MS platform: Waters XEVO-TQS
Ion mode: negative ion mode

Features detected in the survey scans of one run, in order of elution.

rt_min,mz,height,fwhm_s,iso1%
2.96,232.635,3.9e6,34,-
2.96,134.944,3.8e6,18,-
2.96,135.072,3.8e6,13,-
2.96,232.507,3.7e6,34,-
2.96,133.024,3.7e6,24,-
2.96,201.075,3.6e6,37,-
2.96,133.088,3.6e6,29,-
2.96,132.896,3.5e6,24,-
2.96,299.147,3.5e6,18,-
2.96,299.083,3.4e6,13,-
2.96,132.640,3.4e6,21,-
2.96,298.955,3.3e6,34,-
2.96,233.276,3.3e6,32,-
2.96,132.832,3.2e6,18,-
2.96,232.571,3.2e6,37,-
2.96,298.571,3.1e6,21,-
2.96,217.720,3.1e6,21,-
2.96,299.019,2.8e6,13,-
2.96,135.136,2.7e6,24,-
2.96,298.827,2.6e6,24,-
2.96,298.763,2.6e6,18,-
2.96,237.181,2.5e6,16,-
2.96,133.152,2.3e6,37,-
2.96,141.858,2.2e6,13,-
2.96,136.801,2.2e6,16,-
2.96,236.540,2.1e6,29,-
2.96,200.627,2.1e6,45,-
2.96,147.236,2.1e6,29,-
2.96,136.865,2.0e6,8,-
2.96,135.200,2.0e6,16,-
2.96,217.976,1.8e6,62,-
2.96,202.100,1.8e6,24,-
2.96,299.211,1.7e6,18,-
2.96,314.958,1.7e6,21,-
2.96,298.443,1.6e6,21,-
2.96,298.507,1.5e6,29,-
2.96,132.383,1.4e6,21,-
2.96,236.412,1.2e6,24,-
2.96,282.759,1.2e6,63,-
2.96,238.717,1.0e6,16,-
